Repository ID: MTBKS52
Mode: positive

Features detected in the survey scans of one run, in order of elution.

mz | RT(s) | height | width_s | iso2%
347.081 | 327 | 1.2e1 | 4 | -
303.884 | 327 | 1.2e1 | 4 | -
112.017 | 327 | 2.1e1 | 21 | -
171.996 | 327 | 1.8e1 | 14 | -
159.966 | 327 | 1.5e1 | 11 | -
775.210 | 328 | 1.9e1 | 3 | -
771.222 | 328 | 1.2e1 | 3 | -
154.993 | 328 | 2.1e1 | 6 | -
491.117 | 329 | 4.2e1 | 3 | -
175.152 | 330 | 2.5e1 | 4 | -
115.966 | 330 | 2.1e1 | 21 | -
175.147 | 330 | 1.7e1 | 3 | -
112.960 | 330 | 1.2e1 | 8 | -
853.247 | 331 | 1.7e1 | 4 | -
141.961 | 332 | 4.5e1 | 3 | -
771.229 | 332 | 3.2e1 | 4 | -
790.148 | 332 | 2.2e1 | 3 | -
772.204 | 332 | 1.5e1 | 4 | -
736.217 | 333 | 2.3e1 | 3 | -
964.305 | 333 | 1.1e1 | 3 | -
671.199 | 333 | 3.9e1 | 4 | -
514.158 | 333 | 3.7e1 | 3 | -
722.219 | 333 | 2.9e1 | 4 | -
712.200 | 333 | 2.2e1 | 5 | -
801.225 | 334 | 5.0e1 | 3 | -
154.991 | 334 | 2.5e1 | 6 | -
156.970 | 334 | 1.6e1 | 7 | -
158.010 | 335 | 1.2e1 | 4 | -
557.168 | 335 | 3.0e1 | 2 | -
100.508 | 336 | 1.5e1 | 6 | -
171.994 | 336 | 1.4e1 | 4 | -
169.980 | 337 | 1.9e1 | 14 | -
741.208 | 339 | 1.8e1 | 3 | -
599.310 | 339 | 3.4e1 | 4 | -
468.239 | 339 | 1.8e1 | 4 | -
599.302 | 340 | 4.7e1 | 4 | -
519.264 | 340 | 1.8e1 | 4 | -
997.296 | 340 | 1.3e1 | 3 | -
115.968 | 340 | 1.8e1 | 16 | -
804.238 | 340 | 1.4e1 | 3 | -
126.965 | 340 | 1.2e1 | 5 | -
141.963 | 341 | 4.9e1 | 10 | -
171.989 | 341 | 1.1e1 | 4 | -
114.972 | 341 | 9.6e0 | 5 | -
551.139 | 342 | 1.7e1 | 2 | -
423.175 | 342 | 1.8e1 | 4 | -
102.017 | 342 | 1.2e1 | 5 | -
493.144 | 343 | 3.7e1 | 4 | -
405.124 | 343 | 3.6e1 | 4 | -
589.153 | 343 | 1.5e1 | 4 | -
788.126 | 345 | 1.4e1 | 3 | -
671.210 | 345 | 1.3e1 | 5 | -
158.007 | 345 | 1.1e1 | 4 | -
100.511 | 346 | 1.1e1 | 12 | -
186.961 | 347 | 4.1e1 | 6 | -
154.997 | 347 | 1.2e1 | 3 | -
110.019 | 348 | 1.8e1 | 25 | -
467.049 | 349 | 1.0e1 | 4 | -
330.077 | 349 | 2.4e1 | 3 | -
169.980 | 349 | 1.5e1 | 3 | -
659.172 | 350 | 2.3e1 | 3 | -
159.967 | 351 | 1.6e1 | 7 | -
156.971 | 351 | 1.3e1 | 5 | -
100.508 | 351 | 1.3e1 | 13 | -
177.056 | 351 | 1.3e1 | 4 | -
1314.420 | 351 | 1.1e1 | 5 | -
111.985 | 352 | 2.1e1 | 8 | -
210.024 | 353 | 1.5e1 | 3 | -
156.966 | 353 | 1.3e1 | 9 | -
1546.707 | 353 | 1.0e1 | 3 | -
1572.157 | 354 | 1.2e1 | 3 | -
477.237 | 354 | 2.5e1 | 3 | -
775.219 | 356 | 2.2e1 | 3 | -
329.987 | 356 | 4.5e1 | 3 | -
527.154 | 357 | 2.2e1 | 4 | -
121.030 | 357 | 1.0e1 | 5 | -
358.147 | 357 | 3.0e1 | 3 | -
233.983 | 357 | 2.6e1 | 3 | -
689.203 | 358 | 2.5e1 | 7 | -
341.140 | 358 | 1.0e1 | 3 | -
745.199 | 359 | 1.4e1 | 4 | -
169.982 | 359 | 1.5e1 | 6 | -
158.006 | 360 | 1.3e1 | 2 | -
115.967 | 361 | 2.3e1 | 24 | -
211.136 | 361 | 1.6e1 | 4 | -
154.991 | 362 | 2.0e1 | 3 | -
171.997 | 362 | 1.9e1 | 16 | -
110.018 | 364 | 1.7e1 | 12 | -
111.983 | 364 | 2.5e1 | 9 | -
112.960 | 364 | 1.3e1 | 8 | -
632.171 | 364 | 1.1e1 | 3 | -
775.213 | 365 | 4.5e1 | 4 | -
557.163 | 365 | 1.3e1 | 4 | -
661.206 | 365 | 1.4e1 | 4 | -
681.184 | 365 | 1.4e1 | 5 | -
158.001 | 365 | 1.3e1 | 10 | -
331.083 | 367 | 3.0e1 | 5 | -
711.183 | 367 | 2.0e1 | 3 | -
111.986 | 367 | 2.9e1 | 5 | -
671.204 | 368 | 3.6e1 | 3 | -
629.135 | 368 | 2.8e1 | 4 | -
100.508 | 368 | 1.6e1 | 7 | -
159.964 | 368 | 1.3e1 | 5 | -
672.195 | 369 | 1.3e1 | 5 | -
145.936 | 369 | 1.3e1 | 3 | -
509.150 | 370 | 1.3e1 | 5 | -
145.932 | 370 | 1.4e1 | 6 | -
169.984 | 371 | 1.4e1 | 4 | -
159.967 | 373 | 1.7e1 | 14 | -
182.978 | 373 | 1.2e1 | 2 | -
100.511 | 374 | 1.5e1 | 10 | -
557.170 | 374 | 4.9e1 | 5 | -
479.138 | 374 | 1.1e1 | 4 | -
100.511 | 375 | 1.5e1 | 10 | -
659.207 | 375 | 3.7e1 | 4 | -
114.971 | 376 | 1.3e1 | 6 | -
110.019 | 377 | 2.1e1 | 17 | -
143.963 | 377 | 1.1e1 | 14 | -
316.160 | 377 | 1.4e1 | 3 | -
117.963 | 377 | 1.0e1 | 13 | -
159.970 | 377 | 1.0e1 | 4 | -
186.963 | 378 | 4.7e1 | 7 | -
331.085 | 378 | 2.4e1 | 7 | -
509.143 | 378 | 2.0e1 | 5 | -
171.996 | 378 | 1.7e1 | 9 | -
159.967 | 379 | 1.7e1 | 6 | -
111.521 | 379 | 1.1e1 | 7 | -
241.896 | 379 | 1.1e1 | 4 | -
117.937 | 379 | 1.0e1 | 11 | -
431.132 | 379 | 3.8e1 | 6 | -
111.986 | 379 | 2.5e1 | 2 | -
209.156 | 379 | 1.1e1 | 6 | -
161.134 | 380 | 1.9e1 | 4 | -
197.159 | 380 | 1.7e1 | 5 | -
670.181 | 381 | 2.1e1 | 4 | -
714.311 | 381 | 2.0e1 | 4 | -
100.508 | 382 | 1.8e1 | 10 | -
145.931 | 382 | 1.1e1 | 11 | -
114.974 | 382 | 1.0e1 | 6 | -
442.264 | 383 | 1.2e1 | 3 | -
114.968 | 384 | 9.7e0 | 5 | -
169.980 | 384 | 2.1e1 | 6 | -
824.301 | 385 | 4.3e1 | 3 | -
556.161 | 385 | 4.2e1 | 4 | -
810.287 | 385 | 3.9e1 | 4 | -
177.057 | 385 | 3.4e1 | 5 | -
255.215 | 385 | 3.2e1 | 3 | -
807.208 | 385 | 2.0e1 | 3 | -
272.109 | 385 | 1.0e1 | 5 | -
778.237 | 386 | 4.5e1 | 4 | -
1579.452 | 386 | 3.1e1 | 3 | -
743.218 | 386 | 1.9e1 | 3 | -
809.219 | 386 | 1.3e1 | 4 | -
521.276 | 386 | 1.2e1 | 4 | -
804.223 | 386 | 1.2e1 | 3 | -
256.223 | 386 | 1.1e1 | 4 | -
417.584 | 386 | 1.0e1 | 2 | -
139.986 | 387 | 1.5e1 | 8 | -
112.959 | 387 | 1.2e1 | 3 | -
159.968 | 387 | 1.6e1 | 5 | -
269.139 | 388 | 1.5e1 | 5 | -
729.206 | 389 | 4.6e1 | 5 | -
171.994 | 389 | 1.8e1 | 9 | -
154.992 | 390 | 2.3e1 | 15 | -
156.968 | 391 | 1.3e1 | 8 | -
258.887 | 391 | 1.2e1 | 5 | -
112.958 | 391 | 9.9e0 | 3 | -
111.986 | 391 | 2.6e1 | 4 | -
139.991 | 392 | 1.7e1 | 9 | -
115.966 | 396 | 2.1e1 | 5 | -
100.510 | 397 | 1.5e1 | 7 | -
171.999 | 398 | 2.0e1 | 6 | -
236.949 | 398 | 1.1e1 | 8 | -
800.300 | 398 | 2.3e1 | 4 | -
315.231 | 399 | 2.8e1 | 5 | -
271.209 | 399 | 1.8e1 | 3 | -
531.293 | 399 | 1.6e1 | 3 | -
567.322 | 399 | 1.3e1 | 5 | -
769.364 | 399 | 1.3e1 | 4 | -
149.956 | 400 | 1.1e1 | 7 | -
169.977 | 401 | 2.3e1 | 8 | -
115.966 | 401 | 2.1e1 | 8 | -
141.962 | 401 | 5.1e1 | 11 | -
112.961 | 402 | 1.6e1 | 9 | -
143.962 | 402 | 1.1e1 | 3 | -
159.966 | 403 | 1.6e1 | 4 | -
156.969 | 403 | 1.3e1 | 4 | -
139.994 | 403 | 1.1e1 | 4 | -
111.985 | 403 | 2.7e1 | 14 | -
154.994 | 403 | 2.4e1 | 5 | -
145.934 | 403 | 1.2e1 | 6 | -
186.960 | 405 | 4.7e1 | 27 | -
110.018 | 405 | 1.7e1 | 5 | -
158.005 | 405 | 1.7e1 | 13 | -
182.984 | 407 | 1.4e1 | 4 | -
145.928 | 407 | 1.2e1 | 4 | -
110.021 | 408 | 1.6e1 | 5 | -
114.971 | 411 | 1.4e1 | 3 | -
241.888 | 412 | 1.7e1 | 4 | -
143.962 | 412 | 1.0e1 | 11 | -
112.020 | 414 | 3.3e1 | 6 | -
156.971 | 414 | 1.5e1 | 4 | -
139.995 | 414 | 1.1e1 | 5 | -
184.989 | 417 | 1.6e1 | 3 | -
111.522 | 417 | 1.3e1 | 9 | -
169.978 | 418 | 2.3e1 | 13 | -
159.967 | 418 | 1.6e1 | 4 | -
156.966 | 419 | 1.4e1 | 6 | -
158.003 | 420 | 1.5e1 | 6 | -
154.991 | 420 | 1.9e1 | 8 | -
111.523 | 421 | 1.5e1 | 4 | -
652.210 | 421 | 1.1e1 | 5 | -
141.962 | 421 | 5.0e1 | 21 | -
110.018 | 421 | 2.5e1 | 32 | -
102.091 | 421 | 1.2e1 | 9 | -
111.985 | 422 | 2.8e1 | 14 | -
184.983 | 422 | 1.4e1 | 6 | -
557.173 | 423 | 2.6e1 | 4 | -
241.890 | 423 | 1.3e1 | 6 | -
258.892 | 423 | 1.3e1 | 9 | -
241.882 | 423 | 1.7e1 | 5 | -
112.960 | 424 | 1.7e1 | 5 | -
159.967 | 424 | 1.9e1 | 5 | -
171.997 | 425 | 2.0e1 | 6 | -
139.990 | 425 | 2.0e1 | 6 | -
430.005 | 426 | 3.2e1 | 5 | -
330.074 | 427 | 3.1e1 | 5 | -
234.029 | 427 | 1.1e1 | 3 | -
426.023 | 427 | 1.8e1 | 4 | -
159.964 | 427 | 1.4e1 | 4 | -
549.133 | 428 | 2.6e1 | 4 | -
550.129 | 429 | 1.3e1 | 4 | -
384.155 | 429 | 1.1e1 | 4 | -
184.987 | 429 | 1.3e1 | 4 | -
154.991 | 430 | 1.6e1 | 5 | -
167.144 | 430 | 1.1e1 | 4 | -
149.135 | 430 | 2.8e1 | 4 | -
367.178 | 430 | 1.1e1 | 5 | -
266.063 | 431 | 5.2e1 | 4 | -
307.089 | 431 | 3.6e1 | 4 | -
374.287 | 431 | 2.5e1 | 3 | -
159.118 | 431 | 1.4e1 | 5 | -
714.378 | 431 | 1.1e1 | 2 | -
386.164 | 431 | 1.0e1 | 3 | -
385.155 | 431 | 4.4e1 | 3 | -
182.981 | 431 | 1.6e1 | 7 | -
158.001 | 431 | 1.1e1 | 3 | -
159.968 | 432 | 1.2e1 | 7 | -
557.167 | 433 | 2.0e1 | 4 | -
154.997 | 433 | 1.9e1 | 5 | -
145.930 | 434 | 1.1e1 | 6 | -
297.224 | 434 | 2.0e1 | 4 | -
182.986 | 435 | 1.1e1 | 3 | -
115.967 | 435 | 2.2e1 | 24 | -
112.017 | 436 | 3.7e1 | 80 | -
156.969 | 436 | 1.5e1 | 4 | -
145.933 | 436 | 1.4e1 | 3 | -
241.889 | 436 | 1.6e1 | 8 | -
186.960 | 437 | 5.0e1 | 16 | -
130.009 | 437 | 1.0e1 | 4 | -
171.997 | 437 | 1.8e1 | 9 | -
111.521 | 437 | 1.3e1 | 5 | -
331.085 | 438 | 2.5e1 | 3 | -
549.135 | 438 | 1.2e1 | 4 | -
112.956 | 438 | 1.0e1 | 6 | -
154.991 | 440 | 2.1e1 | 7 | -
169.983 | 440 | 1.8e1 | 7 | -
114.973 | 440 | 1.0e1 | 6 | -
111.986 | 442 | 3.1e1 | 5 | -
112.961 | 443 | 1.9e1 | 18 | -
158.006 | 444 | 1.5e1 | 6 | -
142.970 | 444 | 1.2e1 | 4 | -
401.178 | 445 | 2.0e1 | 6 | -
110.020 | 446 | 2.1e1 | 5 | -
171.996 | 446 | 1.6e1 | 8 | -
473.136 | 446 | 1.3e1 | 3 | -
117.966 | 446 | 1.2e1 | 5 | -
158.004 | 448 | 1.0e1 | 3 | -
186.961 | 449 | 4.7e1 | 16 | -
154.994 | 449 | 2.1e1 | 7 | -
159.968 | 450 | 1.4e1 | 14 | -
114.973 | 450 | 1.5e1 | 6 | -
139.991 | 451 | 1.4e1 | 6 | -
821.193 | 452 | 1.2e1 | 4 | -
102.028 | 452 | 1.2e1 | 3 | -
323.086 | 453 | 4.4e1 | 5 | -
115.966 | 453 | 2.0e1 | 10 | -
171.993 | 453 | 1.3e1 | 5 | -
283.068 | 453 | 2.1e1 | 4 | -
612.301 | 454 | 3.3e1 | 4 | -
238.071 | 454 | 2.1e1 | 4 | -
285.069 | 454 | 2.0e1 | 4 | -
183.139 | 454 | 1.1e1 | 4 | -
251.130 | 454 | 2.3e1 | 3 | -
169.982 | 454 | 2.1e1 | 5 | -
154.990 | 455 | 1.6e1 | 5 | -
324.080 | 455 | 1.3e1 | 4 | -
525.137 | 456 | 1.1e1 | 4 | -
154.997 | 456 | 1.9e1 | 6 | -
348.277 | 456 | 1.4e1 | 4 | -
401.218 | 456 | 1.4e1 | 4 | -
114.969 | 456 | 1.2e1 | 5 | -
384.172 | 456 | 1.0e1 | 4 | -
267.068 | 457 | 3.2e1 | 5 | -
159.119 | 457 | 2.7e1 | 3 | -
885.258 | 457 | 2.4e1 | 5 | -
389.169 | 457 | 2.4e1 | 5 | -
253.076 | 457 | 1.3e1 | 3 | -
1215.507 | 457 | 1.0e1 | 4 | -
388.178 | 457 | 1.0e1 | 4 | -
683.475 | 457 | 3.9e1 | 2 | -
213.149 | 457 | 2.8e1 | 5 | -
362.289 | 457 | 2.8e1 | 4 | -
301.257 | 457 | 1.9e1 | 7 | -
135.118 | 457 | 1.8e1 | 4 | -
684.469 | 457 | 1.3e1 | 3 | -
149.136 | 458 | 5.2e1 | 6 | -
177.130 | 458 | 3.7e1 | 3 | -
167.147 | 458 | 1.8e1 | 2 | -
112.517 | 458 | 9.7e0 | 7 | -
115.967 | 459 | 1.6e1 | 4 | -
111.518 | 459 | 1.2e1 | 8 | -
169.979 | 460 | 1.8e1 | 6 | -
598.316 | 460 | 1.7e1 | 4 | -
112.017 | 460 | 3.8e1 | 10 | -
269.177 | 461 | 2.1e1 | 4 | -
186.963 | 461 | 3.8e1 | 4 | -
139.992 | 462 | 1.9e1 | 8 | -
241.890 | 462 | 1.3e1 | 3 | -
280.097 | 462 | 3.2e1 | 6 | -
119.087 | 463 | 4.3e1 | 6 | -
133.102 | 463 | 3.2e1 | 5 | -
115.964 | 463 | 1.4e1 | 4 | -
109.102 | 463 | 1.3e1 | 4 | -
215.169 | 463 | 1.2e1 | 4 | -
137.136 | 463 | 3.8e1 | 4 | -
167.150 | 463 | 1.1e1 | 5 | -
137.098 | 463 | 1.1e1 | 5 | -
135.119 | 464 | 4.1e1 | 4 | -
487.249 | 464 | 3.4e1 | 4 | -
270.086 | 464 | 2.7e1 | 2 | -
536.152 | 464 | 2.6e1 | 4 | -
480.237 | 464 | 2.6e1 | 3 | -
310.104 | 464 | 2.3e1 | 6 | -
105.070 | 464 | 1.9e1 | 4 | -
761.283 | 464 | 1.1e1 | 3 | -
137.133 | 464 | 3.1e1 | 6 | -
112.961 | 464 | 1.5e1 | 5 | -
121.102 | 465 | 1.8e1 | 9 | -
172.001 | 465 | 1.3e1 | 4 | -
143.964 | 467 | 1.3e1 | 5 | -
111.989 | 467 | 2.7e1 | 5 | -
145.933 | 468 | 2.1e1 | 5 | -
258.887 | 468 | 1.1e1 | 4 | -
184.979 | 469 | 1.3e1 | 4 | -
111.522 | 469 | 1.1e1 | 4 | -
143.958 | 470 | 1.1e1 | 4 | -
169.983 | 472 | 2.5e1 | 8 | -
112.956 | 473 | 1.2e1 | 5 | -
236.938 | 473 | 1.0e1 | 5 | -
524.265 | 476 | 1.4e1 | 5 | -
608.313 | 476 | 2.6e1 | 7 | -
608.321 | 477 | 2.8e1 | 4 | -
682.269 | 477 | 2.0e1 | 6 | -
684.253 | 477 | 1.4e1 | 4 | -
576.200 | 477 | 1.3e1 | 4 | -
258.885 | 477 | 1.4e1 | 3 | -
311.115 | 477 | 1.4e1 | 3 | -
111.523 | 477 | 1.1e1 | 5 | -
513.294 | 478 | 2.8e1 | 5 | -
283.243 | 478 | 3.4e1 | 7 | -
568.320 | 479 | 4.5e1 | 7 | -
547.293 | 479 | 3.6e1 | 5 | -
284.250 | 479 | 1.1e1 | 5 | -
299.247 | 479 | 2.7e1 | 5 | -
605.302 | 479 | 2.4e1 | 6 | -
636.231 | 479 | 2.4e1 | 6 | -
311.124 | 479 | 1.2e1 | 2 | -
145.929 | 479 | 1.1e1 | 5 | -
637.245 | 480 | 2.0e1 | 5 | -
511.269 | 480 | 1.8e1 | 6 | -
156.971 | 481 | 1.5e1 | 3 | -
143.962 | 482 | 1.1e1 | 7 | -
111.986 | 483 | 2.7e1 | 8 | -
111.521 | 483 | 1.3e1 | 9 | -
158.004 | 485 | 1.3e1 | 8 | -
154.992 | 486 | 2.4e1 | 5 | -
171.996 | 486 | 1.7e1 | 9 | -
169.981 | 486 | 1.8e1 | 10 | -
159.967 | 488 | 1.7e1 | 8 | -
114.968 | 488 | 1.1e1 | 6 | -
112.960 | 489 | 1.7e1 | 13 | -
140.993 | 489 | 9.8e0 | 9 | -
145.929 | 490 | 1.5e1 | 5 | -
115.964 | 491 | 2.3e1 | 4 | -
241.883 | 491 | 2.0e1 | 8 | -
149.022 | 491 | 1.0e1 | 6 | -
111.986 | 492 | 3.0e1 | 14 | -
114.971 | 493 | 1.0e1 | 4 | -
182.986 | 493 | 1.5e1 | 6 | -
